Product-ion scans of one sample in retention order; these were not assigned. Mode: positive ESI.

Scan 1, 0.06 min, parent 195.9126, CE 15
100.953 / 41 | 112.075 / 33 | 120.954 / 100
138.970 / 78 | 140.958 / 39 | 140.986 / 85
150.986 / 33 | 152.088 / 50 | 158.962 / 33
165.908 / 33 | 193.868 / 33

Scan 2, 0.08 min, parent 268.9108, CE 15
151.926 / 26 | 158.117 / 41 | 166.935 / 100
178.909 / 31 | 180.920 / 24 | 180.945 / 26
190.890 / 19 | 197.092 / 56 | 198.924 / 21
209.943 / 35 | 210.882 / 96 | 210.931 / 37
241.065 / 24

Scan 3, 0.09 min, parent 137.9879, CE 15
120.411 / 100

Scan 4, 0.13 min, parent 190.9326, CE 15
101.106 / 65 | 134.061 / 44 | 135.044 / 72
138.067 / 100 | 142.921 / 56

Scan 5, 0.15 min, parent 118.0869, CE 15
118.087 / 100

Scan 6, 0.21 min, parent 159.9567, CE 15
160.093 / 100

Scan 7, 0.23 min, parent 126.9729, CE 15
110.097 / 100

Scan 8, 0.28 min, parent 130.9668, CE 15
119.966 / 100

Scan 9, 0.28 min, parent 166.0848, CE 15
111.968 / 41 | 118.921 / 36 | 124.085 / 41
128.057 / 67 | 136.013 / 100

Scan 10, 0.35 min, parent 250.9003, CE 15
114.912 / 19 | 131.918 / 13 | 132.088 / 13
132.905 / 56 | 132.978 / 13 | 133.916 / 15
135.910 / 19 | 137.990 / 26 | 149.906 / 83
149.918 / 15 | 150.913 / 38 | 151.922 / 100
152.165 / 13 | 154.025 / 13 | 158.927 / 20
161.908 / 17 | 166.919 / 21 | 167.916 / 15
168.921 / 34 | 169.913 / 23 | 172.940 / 20
175.905 / 17 | 178.909 / 20 | 190.917 / 14
197.121 / 22 | 203.960 / 15 | 234.844 / 21

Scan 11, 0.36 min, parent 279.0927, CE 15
113.906 / 14 | 127.909 / 30 | 133.912 / 15
149.026 / 21 | 151.922 / 38 | 154.898 / 14
157.940 / 13 | 158.904 / 25 | 166.935 / 32
167.991 / 14 | 168.995 / 13 | 169.937 / 16
170.917 / 21 | 173.048 / 13 | 175.206 / 30
200.105 / 45 | 201.046 / 100 | 205.865 / 14
219.056 / 19 | 225.915 / 14 | 264.874 / 14
274.945 / 14 | 279.093 / 53

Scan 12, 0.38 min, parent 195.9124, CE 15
104.109 / 55 | 114.905 / 30 | 118.920 / 39
120.955 / 52 | 130.132 / 44 | 133.920 / 32
136.932 / 28 | 138.949 / 27 | 144.073 / 26
145.006 / 31 | 145.838 / 49 | 157.986 / 20
163.185 / 62 | 165.070 / 24 | 171.099 / 23
173.856 / 27 | 177.017 / 100 | 177.855 / 38

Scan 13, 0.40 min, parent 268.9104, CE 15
130.134 / 17 | 132.905 / 100 | 150.920 / 27
151.919 / 20 | 151.923 / 28 | 160.919 / 24
164.926 / 16 | 166.937 / 20 | 191.927 / 14
198.930 / 21 | 201.856 / 23 | 208.884 / 31
210.883 / 41 | 210.932 / 20 | 213.148 / 23
224.176 / 39 | 228.897 / 21 | 242.070 / 21
243.863 / 29 | 254.151 / 21 | 263.739 / 20

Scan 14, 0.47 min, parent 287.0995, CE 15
118.070 / 15 | 120.957 / 13 | 132.908 / 14
140.913 / 12 | 157.898 / 15 | 166.934 / 54
192.870 / 27 | 207.128 / 16 | 209.872 / 100
210.876 / 8 | 210.881 / 29 | 211.873 / 14
213.861 / 17 | 215.125 / 11 | 226.876 / 12
227.884 / 76 | 228.882 / 37 | 272.203 / 21

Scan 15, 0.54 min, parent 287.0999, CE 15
106.978 / 14 | 122.940 / 14 | 132.905 / 14
139.124 / 28 | 144.101 / 16 | 148.920 / 17
148.988 / 15 | 150.916 / 12 | 157.898 / 17
158.102 / 12 | 166.930 / 13 | 172.861 / 39
179.926 / 12 | 186.921 / 29 | 201.823 / 12
209.861 / 18 | 209.874 / 100 | 211.861 / 16
211.868 / 25 | 211.876 / 14 | 211.887 / 26
221.136 / 13 | 227.887 / 54 | 228.957 / 14
245.896 / 20 | 250.901 / 17 | 268.910 / 20
278.791 / 15

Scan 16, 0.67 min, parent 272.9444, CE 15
158.073 / 92 | 164.931 / 100 | 180.906 / 90
182.116 / 41 | 202.886 / 81

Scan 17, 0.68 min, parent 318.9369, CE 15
136.048 / 18 | 140.044 / 16 | 140.067 / 5
140.072 / 9 | 141.076 / 14 | 145.018 / 8
152.016 / 7 | 164.930 / 100 | 180.903 / 23
186.087 / 6 | 186.108 / 14 | 186.907 / 7
186.913 / 9 | 187.071 / 8 | 188.917 / 9
200.039 / 30 | 202.885 / 43 | 204.888 / 6
207.014 / 8 | 218.865 / 9 | 222.876 / 7
233.086 / 7 | 254.874 / 7 | 260.047 / 9
262.165 / 7 | 262.840 / 10 | 275.948 / 9

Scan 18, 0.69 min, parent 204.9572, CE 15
120.059 / 100 | 143.155 / 29

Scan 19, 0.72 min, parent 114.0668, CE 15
101.021 / 5 | 101.121 / 3 | 101.939 / 4
102.092 / 4 | 102.096 / 2 | 102.848 / 2
107.047 / 2 | 107.916 / 3 | 108.099 / 2
108.116 / 4 | 108.902 / 3 | 108.920 / 3
108.966 / 2 | 109.119 / 2 | 111.106 / 3
111.885 / 2 | 114.067 / 100

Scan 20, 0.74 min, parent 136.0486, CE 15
103.980 / 100

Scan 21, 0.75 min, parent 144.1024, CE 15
102.055 / 2 | 144.103 / 100

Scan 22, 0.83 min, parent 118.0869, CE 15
103.056 / 100 | 118.088 / 80

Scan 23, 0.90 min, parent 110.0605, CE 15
110.060 / 100

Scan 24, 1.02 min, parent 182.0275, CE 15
100.021 / 41 | 102.925 / 30 | 107.037 / 31
107.047 / 26 | 108.048 / 41 | 109.039 / 33
109.050 / 63 | 122.049 / 36 | 122.066 / 45
122.096 / 39 | 123.057 / 65 | 124.041 / 71
124.050 / 40 | 125.053 / 43 | 125.891 / 25
128.061 / 25 | 128.070 / 43 | 130.066 / 45
137.046 / 58 | 138.066 / 33 | 140.047 / 26
154.070 / 97 | 154.076 / 100 | 155.080 / 25
168.099 / 26 | 170.078 / 30 | 174.167 / 36
182.024 / 43

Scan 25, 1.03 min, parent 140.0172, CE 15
102.016 / 31 | 112.020 / 47 | 113.021 / 27
115.055 / 100 | 140.018 / 20

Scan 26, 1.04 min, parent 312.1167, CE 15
115.007 / 15 | 136.042 / 32 | 155.997 / 21
165.054 / 18 | 165.992 / 19 | 168.025 / 47
168.984 / 17 | 177.031 / 19 | 180.091 / 100
180.957 / 15 | 182.077 / 19 | 183.098 / 18
192.032 / 16 | 195.055 / 21 | 196.024 / 18
197.086 / 33 | 197.124 / 23 | 213.046 / 66
215.053 / 15 | 228.006 / 75 | 248.965 / 24
249.168 / 16 | 254.016 / 20 | 256.046 / 22
294.098 / 25 | 295.087 / 28 | 296.078 / 30
312.118 / 100

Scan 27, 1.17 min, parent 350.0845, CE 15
110.037 / 9 | 110.976 / 11 | 125.961 / 9
132.080 / 8 | 136.076 / 23 | 136.081 / 7
137.058 / 9 | 140.017 / 100 | 155.075 / 12
156.078 / 8 | 157.088 / 9 | 160.076 / 16
165.056 / 9 | 166.033 / 23 | 176.017 / 7
182.061 / 17 | 184.073 / 11 | 187.094 / 8
194.945 / 15 | 199.058 / 8 | 206.094 / 8
208.041 / 11 | 225.078 / 8 | 228.066 / 9
240.068 / 7 | 262.927 / 9 | 263.109 / 13
350.085 / 8

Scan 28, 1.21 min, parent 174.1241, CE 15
121.992 / 49 | 124.994 / 32 | 130.048 / 41
130.064 / 67 | 132.085 / 60 | 138.001 / 25
159.091 / 30 | 174.124 / 100

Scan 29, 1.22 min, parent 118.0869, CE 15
118.086 / 100

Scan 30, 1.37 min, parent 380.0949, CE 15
108.044 / 16 | 110.061 / 9 | 134.059 / 11
135.045 / 8 | 135.066 / 10 | 136.040 / 7
136.063 / 40 | 137.042 / 9 | 148.063 / 23
162.078 / 86 | 166.088 / 12 | 188.058 / 38
190.021 / 8 | 192.049 / 25 | 203.056 / 14
204.060 / 33 | 204.066 / 36 | 206.066 / 11
234.045 / 8 | 234.058 / 8 | 234.064 / 28
240.092 / 7 | 240.950 / 8 | 245.969 / 7
252.074 / 100 | 254.020 / 15 | 284.731 / 8
380.096 / 26

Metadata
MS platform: Waters SYNAPT G2-S
